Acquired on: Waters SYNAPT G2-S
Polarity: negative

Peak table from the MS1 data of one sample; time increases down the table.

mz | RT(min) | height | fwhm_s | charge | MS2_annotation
297.043 | 3.27 | 1.2e3 | 20 | - |
525.232 | 3.35 | 1.3e4 | 20 | - |
439.160 | 3.35 | 1.3e4 | 15 | 1 |
363.165 | 3.35 | 5.4e3 | 16 | - |
163.040 | 3.35 | 3.5e3 | 23 | - |
369.118 | 3.35 | 2.3e3 | 28 | - |
461.141 | 3.35 | 1.8e3 | 20 | - |
431.152 | 3.35 | 1.3e3 | 15 | - |
507.148 | 3.35 | 1.2e3 | 15 | - |
441.173 | 3.35 | 1.1e3 | 23 | - |
204.067 | 3.41 | 2.7e4 | 20 | - |
403.159 | 3.41 | 5.8e3 | 23 | - |
245.049 | 3.46 | 7.4e4 | 20 | - |
459.149 | 3.46 | 4.7e3 | 16 | - |
449.202 | 3.46 | 4.4e3 | 15 | - |
453.175 | 3.46 | 2.9e3 | 15 | - |
425.142 | 3.46 | 2.2e3 | 23 | - |
313.037 | 3.46 | 2.0e3 | 23 | - |
471.183 | 3.46 | 2.0e3 | 12 | - |
141.092 | 3.54 | 2.4e3 | 28 | - |
399.164 | 3.54 | 2.0e3 | 36 | - |
425.180 | 3.54 | 1.6e3 | 16 | - |
385.149 | 3.54 | 1.1e3 | 20 | - |
146.961 | 3.54 | 9.7e2 | 172 | - |
197.082 | 3.60 | 1.8e4 | 25 | - |
219.064 | 3.60 | 1.5e4 | 13 | - |
229.017 | 3.60 | 1.5e4 | 16 | - |
387.201 | 3.60 | 1.4e4 | 12 | - |
153.092 | 3.60 | 5.5e3 | 21 | - |
287.050 | 3.60 | 2.2e3 | 28 | - |
185.082 | 3.60 | 1.2e3 | 20 | - |
287.022 | 3.60 | 1.2e3 | 16 | - |
273.007 | 3.68 | 5.3e3 | 16 | - |
207.064 | 3.68 | 4.0e3 | 21 | - |
383.097 | 3.68 | 3.4e3 | 21 | - |
243.123 | 3.68 | 2.7e3 | 21 | - |
275.051 | 3.68 | 1.0e3 | 16 | - |
361.150 | 3.74 | 1.3e4 | 16 | 1 |
313.092 | 3.74 | 1.0e4 | 28 | - |
383.131 | 3.74 | 4.9e3 | 16 | 1 |
367.102 | 3.74 | 2.9e3 | 20 | - |
343.139 | 3.74 | 2.6e3 | 16 | - |
381.118 | 3.74 | 2.4e3 | 28 | - |
193.050 | 3.74 | 2.2e3 | 16 | - |
325.092 | 3.82 | 2.2e4 | 20 | 1 |
383.169 | 3.82 | 3.1e3 | 20 | - |
193.035 | 3.82 | 2.2e3 | 15 | - |
447.221 | 3.82 | 1.8e3 | 23 | 1 |
451.155 | 3.82 | 1.3e3 | 16 | - |
241.108 | 3.88 | 3.5e3 | 16 | - |
263.089 | 3.88 | 3.5e3 | 16 | - |
197.119 | 3.88 | 2.7e3 | 16 | - |
445.203 | 3.88 | 1.5e3 | 16 | - |
453.139 | 3.88 | 1.1e3 | 20 | - |
229.017 | 3.93 | 1.6e4 | 16 | - |
359.133 | 3.93 | 5.3e3 | 12 | 1 |
427.121 | 3.93 | 3.4e3 | 15 | - |
183.102 | 3.93 | 2.6e3 | 15 | - |
245.139 | 3.93 | 1.9e3 | 12 | - |
247.155 | 3.93 | 1.4e3 | 33 | - |
389.216 | 3.93 | 1.3e3 | 12 | - |
473.127 | 3.93 | 1.1e3 | 20 | 1 |
425.143 | 4.01 | 2.4e4 | 16 | - |
459.149 | 4.01 | 5.4e3 | 28 | 1 |
481.131 | 4.01 | 2.7e3 | 32 | 1 |
457.133 | 4.01 | 1.9e3 | 16 | - |
479.115 | 4.01 | 1.2e3 | 16 | - |
447.091 | 4.07 | 3.5e3 | 28 | - |
401.179 | 4.07 | 2.3e3 | 16 | - |
469.073 | 4.15 | 1.6e3 | 12 | - |
242.997 | 4.15 | 1.3e3 | 28 | - |
242.943 | 4.15 | 1.1e3 | 157 | - |
447.186 | 4.21 | 2.8e3 | 16 | - |
394.095 | 4.21 | 2.1e3 | 16 | - |
297.042 | 4.21 | 1.3e3 | 28 | - |
375.164 | 4.21 | 1.2e3 | 33 | - |
187.097 | 4.29 | 4.9e4 | 15 | - |
345.154 | 4.29 | 4.4e4 | 15 | - |
485.164 | 4.29 | 2.8e4 | 23 | - |
209.079 | 4.29 | 2.7e4 | 20 | - |
385.144 | 4.29 | 8.1e3 | 15 | - |
507.146 | 4.29 | 7.9e3 | 23 | - |
532.146 | 4.29 | 1.6e3 | 15 | - |
441.141 | 4.29 | 1.0e3 | 20 | - |
396.110 | 4.34 | 4.5e3 | 12 | 1 |
259.028 | 4.34 | 4.5e3 | 16 | - |
112.985 | 4.34 | 3.6e3 | 32 | - |
427.195 | 4.34 | 3.2e3 | 16 | - |
248.960 | 4.34 | 1.6e3 | 84 | - |
433.206 | 4.34 | 1.3e3 | 64 | - |
399.127 | 4.34 | 1.2e3 | 23 | - |
565.222 | 4.40 | 3.6e3 | 12 | - |
364.048 | 4.40 | 1.4e3 | 15 | - |
481.242 | 4.40 | 1.1e3 | 28 | - |
495.221 | 4.48 | 1.2e5 | 13 | - |
319.190 | 4.48 | 1.3e4 | 16 | 1 |
243.123 | 4.48 | 3.7e3 | 15 | - |
449.201 | 4.48 | 3.5e3 | 16 | - |
471.183 | 4.48 | 1.2e3 | 33 | - |
345.154 | 4.54 | 9.9e5 | 12 | 1 | C16H25O8-
269.150 | 4.54 | 3.4e5 | 17 | 1 | C13H21N2O4-
413.141 | 4.54 | 6.9e4 | 12 | 1 |
337.137 | 4.54 | 1.6e4 | 13 | - |
361.149 | 4.54 | 6.0e3 | 20 | - |
145.061 | 4.54 | 5.2e3 | 13 | - |
368.079 | 4.54 | 5.1e3 | 17 | - |
445.077 | 4.54 | 2.8e3 | 17 | - |
385.185 | 4.54 | 2.7e3 | 21 | 1 |
411.200 | 4.54 | 2.5e3 | 25 | - |
405.123 | 4.54 | 1.6e3 | 25 | - |
405.175 | 4.62 | 5.5e4 | 16 | 1 |
427.157 | 4.62 | 8.9e3 | 28 | - |
481.128 | 4.62 | 8.0e3 | 17 | - |
549.114 | 4.62 | 4.3e3 | 20 | - |
429.109 | 4.62 | 2.9e3 | 17 | - |
349.201 | 4.62 | 1.6e3 | 20 | - |
367.136 | 4.62 | 1.2e3 | 32 | - |
445.206 | 4.62 | 1.1e3 | 16 | - |
385.144 | 4.68 | 8.2e3 | 16 | - |
201.022 | 4.68 | 6.7e3 | 25 | - | C8H9O4S-
383.152 | 4.68 | 2.4e3 | 32 | - |
493.206 | 4.68 | 1.4e3 | 25 | - |
351.216 | 4.68 | 1.0e3 | 16 | - |
217.018 | 4.76 | 5.4e3 | 15 | - | C8H9O5S-
269.139 | 4.76 | 3.5e3 | 20 | - |
363.166 | 4.76 | 1.1e3 | 28 | - |
267.123 | 4.81 | 1.6e3 | 33 | - |
101.941 | 4.81 | 1.1e3 | 136 | - |
345.155 | 4.87 | 4.2e5 | 12 | 1 | C16H25O8-
413.142 | 4.87 | 5.2e4 | 12 | 1 |
389.090 | 4.87 | 1.7e4 | 15 | - |
481.129 | 4.87 | 8.5e3 | 12 | - |
549.117 | 4.87 | 5.7e3 | 12 | - |
411.073 | 4.87 | 2.9e3 | 20 | - |
490.076 | 4.87 | 1.6e3 | 23 | - |
174.956 | 5.01 | 5.1e3 | 117 | - |
130.966 | 5.01 | 2.0e3 | 117 | - |
399.130 | 5.01 | 1.5e3 | 16 | - |
283.118 | 5.01 | 1.4e3 | 20 | - |
425.180 | 5.09 | 9.0e3 | 13 | - |
185.118 | 5.09 | 2.5e3 | 35 | - |
345.155 | 5.14 | 5.8e4 | 16 | 1 |
243.123 | 5.14 | 1.1e4 | 16 | - |
413.141 | 5.14 | 8.1e3 | 16 | - |
265.105 | 5.14 | 6.6e3 | 20 | - |
229.017 | 5.14 | 5.4e3 | 25 | - |
455.155 | 5.14 | 1.6e3 | 16 | - |
481.129 | 5.14 | 1.5e3 | 16 | - |
361.149 | 5.14 | 1.2e3 | 20 | - |
477.102 | 5.22 | 8.0e3 | 23 | 1 |
263.129 | 5.22 | 3.6e3 | 20 | - |
499.084 | 5.22 | 2.7e3 | 23 | 1 |
273.170 | 5.22 | 2.5e3 | 23 | - |
226.017 | 5.22 | 2.0e3 | 12 | - |
385.186 | 5.22 | 1.0e3 | 36 | - |
198.113 | 5.28 | 1.5e3 | 15 | - |
316.948 | 5.34 | 1.1e3 | 79 | - |
239.903 | 5.42 | 2.2e3 | 89 | - |
405.175 | 5.42 | 1.5e3 | 20 | - |
409.185 | 5.47 | 2.3e3 | 28 | - |
248.960 | 5.47 | 2.1e3 | 79 | 1 |
235.926 | 5.47 | 1.7e3 | 113 | - |
383.170 | 5.47 | 1.3e3 | 12 | - |
473.144 | 5.55 | 3.6e4 | 16 | - |
495.126 | 5.55 | 8.6e3 | 16 | - |
199.097 | 5.55 | 3.1e3 | 16 | 1 |
400.142 | 5.55 | 1.7e3 | 20 | - |
195.913 | 5.55 | 1.2e3 | 113 | - |
185.118 | 5.55 | 1.1e3 | 16 | - |
439.159 | 5.61 | 1.1e5 | 20 | 1 | C21H27O10-
461.141 | 5.61 | 3.0e4 | 16 | - |
145.931 | 5.61 | 2.7e3 | 229 | - |
385.168 | 5.61 | 1.8e3 | 28 | - |
383.135 | 5.61 | 1.1e3 | 25 | - |
449.202 | 5.69 | 2.4e3 | 12 | - |
377.180 | 5.69 | 2.0e3 | 15 | - |
401.144 | 5.69 | 1.2e3 | 25 | - |
327.108 | 5.75 | 5.5e3 | 20 | - |
221.079 | 5.75 | 2.7e3 | 32 | - |
155.108 | 5.75 | 1.7e3 | 20 | - |
385.111 | 5.75 | 1.2e3 | 20 | - |
437.143 | 5.75 | 1.0e3 | 25 | - |
347.170 | 5.80 | 1.8e4 | 20 | - |
345.155 | 5.80 | 7.8e3 | 28 | - |
213.023 | 5.80 | 5.2e3 | 12 | - | C9H9O4S-
383.170 | 5.80 | 2.9e3 | 15 | - |
317.124 | 5.80 | 2.6e3 | 28 | - |
413.142 | 5.80 | 1.9e3 | 23 | - |
305.124 | 5.80 | 1.5e3 | 15 | - |
297.043 | 5.80 | 1.0e3 | 33 | - |
198.113 | 5.88 | 8.1e3 | 13 | - |
145.062 | 5.88 | 2.7e3 | 23 | - |
409.147 | 5.88 | 1.3e3 | 35 | - |
245.139 | 5.88 | 1.1e3 | 28 | - |
473.239 | 5.88 | 1.1e3 | 28 | - |
287.151 | 5.88 | 9.7e2 | 25 | - |
343.084 | 5.94 | 6.6e3 | 12 | - |
199.097 | 5.94 | 6.5e3 | 17 | - |
363.165 | 5.94 | 4.2e3 | 20 | - |
537.232 | 5.94 | 1.7e3 | 32 | - |
